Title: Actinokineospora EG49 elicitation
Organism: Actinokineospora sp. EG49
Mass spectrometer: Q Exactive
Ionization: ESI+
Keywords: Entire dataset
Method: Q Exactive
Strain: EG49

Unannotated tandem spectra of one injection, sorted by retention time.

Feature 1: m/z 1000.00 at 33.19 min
58.065: 100
59.049: 4
59.073: 7
62.929: 33
64.927: 13
70.065: 4
74.096: 12
84.081: 3
88.076: 12
91.054: 4
103.075: 4
121.966: 6
264.268: 8
278.284: 4
324.326: 11

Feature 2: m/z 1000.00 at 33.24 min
58.065: 100
59.049: 4
59.073: 8
62.929: 31
64.927: 13
70.065: 4
74.096: 11
88.076: 10
91.054: 3
103.075: 3
121.966: 6
264.268: 6
278.283: 3
324.326: 33
325.329: 6

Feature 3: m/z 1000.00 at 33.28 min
58.065: 100
59.049: 4
59.073: 6
62.929: 34
64.927: 13
70.065: 4
74.097: 13
88.076: 11
91.054: 3
103.075: 3
121.966: 5
264.268: 6
278.284: 3
324.326: 80
325.329: 15

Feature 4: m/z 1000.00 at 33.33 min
58.066: 70
59.049: 3
59.073: 5
62.929: 23
64.928: 10
70.065: 4
74.097: 9
86.096: 3
88.076: 8
121.966: 4
264.268: 6
324.326: 100
325.329: 20

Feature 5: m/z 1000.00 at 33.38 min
58.065: 67
59.073: 4
62.929: 21
64.927: 9
74.096: 8
86.096: 3
88.076: 8
121.966: 4
264.268: 4
324.326: 100
325.329: 20

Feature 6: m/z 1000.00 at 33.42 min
58.066: 85
59.049: 4
59.073: 6
62.929: 27
64.927: 12
70.065: 4
74.097: 11
88.076: 9
121.966: 5
264.268: 6
324.326: 100
325.329: 20

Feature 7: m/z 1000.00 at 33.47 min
57.070: 3
58.065: 100
59.049: 5
59.073: 7
62.929: 33
64.927: 15
70.065: 5
74.096: 15
88.076: 10
103.075: 4
121.966: 6
264.268: 7
278.284: 3
324.326: 88
325.329: 17

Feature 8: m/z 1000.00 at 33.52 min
58.066: 100
59.049: 3
59.073: 6
62.929: 32
64.928: 14
70.065: 4
74.097: 13
88.076: 11
103.075: 3
121.966: 5
264.268: 6
324.326: 29
325.329: 5

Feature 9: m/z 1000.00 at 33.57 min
58.065: 100
59.049: 4
59.073: 8
62.929: 31
64.927: 14
70.065: 4
74.096: 15
88.076: 11
91.054: 3
103.075: 4
121.966: 6
136.021: 3
264.268: 7
324.326: 14
325.329: 3

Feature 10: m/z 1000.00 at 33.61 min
58.065: 100
59.049: 4
59.069: 3
59.073: 7
62.929: 32
64.927: 14
70.065: 6
74.096: 15
88.076: 11
91.054: 4
103.075: 4
121.966: 7
264.268: 6
278.284: 3
324.326: 5

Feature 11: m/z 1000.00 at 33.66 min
58.065: 100
59.049: 4
59.073: 7
62.929: 31
64.927: 13
70.065: 4
74.097: 13
88.076: 10
121.966: 6
136.021: 3
264.268: 6
278.284: 3

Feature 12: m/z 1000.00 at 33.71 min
58.065: 100
59.049: 3
59.073: 7
62.929: 31
64.927: 14
70.065: 4
74.097: 14
88.076: 10
91.054: 3
103.075: 3
121.966: 5
264.268: 6
278.284: 3

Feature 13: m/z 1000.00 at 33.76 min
53.003: 3
58.066: 100
59.049: 3
59.073: 7
62.929: 32
64.927: 15
70.065: 5
74.097: 14
88.076: 11
91.054: 3
121.966: 5
264.268: 7

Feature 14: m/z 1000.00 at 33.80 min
58.065: 100
59.049: 4
59.073: 7
62.929: 31
64.927: 14
70.065: 5
74.097: 12
88.076: 10
121.966: 6
264.268: 6

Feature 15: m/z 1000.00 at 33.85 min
57.070: 4
58.065: 100
59.049: 3
59.073: 7
62.929: 31
64.927: 14
70.065: 4
74.096: 13
83.085: 4
88.076: 10
91.054: 4
103.075: 4
121.966: 6
264.268: 7
278.283: 3

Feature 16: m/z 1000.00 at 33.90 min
57.070: 4
58.065: 100
59.049: 4
59.073: 8
62.929: 31
64.927: 14
69.070: 4
70.065: 4
74.096: 13
83.086: 5
88.076: 10
97.101: 3
121.966: 6
264.268: 7
278.284: 3

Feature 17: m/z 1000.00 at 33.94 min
57.070: 4
58.066: 100
59.049: 3
59.073: 7
62.929: 31
64.927: 14
70.065: 4
74.097: 13
83.086: 4
88.076: 9
97.101: 3
121.966: 6
264.268: 5

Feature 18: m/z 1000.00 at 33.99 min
57.070: 5
58.065: 100
59.049: 3
59.073: 6
62.929: 30
64.927: 14
69.070: 3
70.065: 4
74.097: 13
83.085: 4
88.076: 9
121.966: 6
264.268: 5
278.284: 3

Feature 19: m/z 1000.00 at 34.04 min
57.070: 4
58.065: 100
59.049: 4
59.073: 7
62.929: 31
64.927: 14
70.065: 4
74.097: 15
83.085: 3
88.076: 11
91.054: 4
103.075: 4
121.966: 6
264.268: 6

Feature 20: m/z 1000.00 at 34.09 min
58.065: 100
59.049: 4
59.073: 7
62.929: 31
64.927: 14
70.065: 5
74.097: 15
88.076: 10
91.054: 3
103.075: 3
121.966: 6
136.021: 3
264.268: 7
278.284: 3
494.566: 3

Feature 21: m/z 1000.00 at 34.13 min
58.066: 100
59.073: 7
62.929: 30
64.928: 13
70.065: 3
74.097: 13
88.076: 9
121.966: 6
264.269: 5

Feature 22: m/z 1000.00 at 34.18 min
58.066: 100
59.049: 4
59.073: 6
62.929: 31
64.928: 14
70.065: 4
74.097: 15
88.076: 9
103.075: 3
121.966: 6
264.269: 6

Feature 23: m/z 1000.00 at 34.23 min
58.066: 100
59.049: 4
59.073: 7
62.929: 30
64.927: 14
70.065: 4
74.097: 14
88.076: 11
103.075: 4
121.966: 6
264.268: 6
278.284: 3
494.566: 4

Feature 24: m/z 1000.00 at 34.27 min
58.065: 100
59.049: 3
59.073: 7
62.929: 34
64.927: 13
70.065: 4
74.097: 15
88.076: 10
91.054: 3
103.075: 3
121.966: 6
264.268: 6
278.284: 3
494.566: 3

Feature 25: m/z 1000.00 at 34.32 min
57.070: 3
58.065: 100
59.049: 4
59.073: 8
62.929: 32
64.927: 14
70.065: 5
74.097: 17
88.076: 10
91.054: 3
103.075: 3
121.966: 6
264.268: 7
278.284: 3
494.566: 3
660.665: 3

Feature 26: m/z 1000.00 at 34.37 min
58.065: 100
59.049: 4
59.073: 7
62.929: 31
64.927: 14
70.065: 4
74.097: 14
88.076: 10
103.075: 3
121.966: 6
264.268: 6
278.284: 3

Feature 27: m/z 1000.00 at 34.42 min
58.065: 100
59.049: 3
59.073: 7
62.929: 29
64.927: 12
70.065: 4
74.097: 15
88.076: 9
121.966: 6
264.268: 5

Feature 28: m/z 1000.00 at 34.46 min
58.065: 100
59.049: 4
59.073: 8
62.929: 31
64.927: 14
70.065: 4
74.096: 15
88.076: 10
91.054: 4
103.075: 3
121.966: 6
264.268: 6

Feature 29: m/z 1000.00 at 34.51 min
58.065: 100
59.049: 4
59.073: 7
62.929: 30
64.927: 13
70.065: 4
74.096: 15
88.076: 10
103.075: 3
121.966: 6
264.268: 6
278.284: 3

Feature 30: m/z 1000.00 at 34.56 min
58.065: 100
59.049: 3
59.069: 3
59.073: 8
62.929: 30
64.927: 13
70.065: 4
74.097: 15
88.076: 10
91.054: 3
121.966: 6
264.268: 6
278.284: 3

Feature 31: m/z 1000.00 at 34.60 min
58.065: 100
59.049: 4
59.073: 8
62.929: 31
64.927: 14
70.065: 4
74.097: 15
88.076: 10
91.054: 3
121.966: 5
264.268: 7
278.284: 3

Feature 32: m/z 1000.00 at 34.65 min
58.065: 100
59.049: 3
59.073: 8
62.929: 30
64.927: 14
70.065: 4
74.096: 13
88.076: 9
121.966: 6
264.268: 5

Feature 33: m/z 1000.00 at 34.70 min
58.065: 100
59.049: 4
59.073: 7
62.929: 29
64.927: 14
70.065: 4
74.096: 16
88.076: 10
121.966: 6
264.268: 6

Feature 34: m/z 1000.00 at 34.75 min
58.065: 100
59.049: 4
59.073: 7
62.929: 30
64.927: 13
70.065: 4
74.097: 16
88.076: 10
91.054: 3
103.075: 3
121.966: 6
264.268: 6

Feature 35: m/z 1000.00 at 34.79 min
58.065: 100
59.049: 3
59.073: 7
62.929: 28
64.927: 13
70.065: 4
74.097: 16
88.076: 11
121.966: 6
264.268: 6

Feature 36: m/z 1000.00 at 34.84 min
58.066: 100
59.073: 7
62.929: 30
64.928: 13
70.065: 4
74.097: 15
88.076: 9
121.966: 5
264.268: 4
371.101: 3

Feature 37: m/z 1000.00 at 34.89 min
58.066: 100
59.049: 3
59.073: 7
62.929: 30
64.928: 13
70.065: 3
74.097: 15
88.076: 10
121.966: 6
264.268: 6
371.101: 6

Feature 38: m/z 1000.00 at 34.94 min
58.066: 100
59.049: 3
59.073: 7
62.929: 30
64.928: 13
70.065: 4
74.097: 14
88.076: 9
121.966: 5
264.269: 5
371.101: 4

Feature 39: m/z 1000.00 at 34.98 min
58.066: 100
59.073: 7
62.929: 30
64.928: 13
70.065: 4
74.097: 16
88.076: 10
89.060: 3
91.054: 3
121.966: 5
264.269: 5

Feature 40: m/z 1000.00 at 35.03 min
58.066: 100
59.073: 7
62.929: 30
64.928: 13
70.065: 3
74.097: 16
88.076: 9
89.060: 4
121.966: 5
264.269: 5
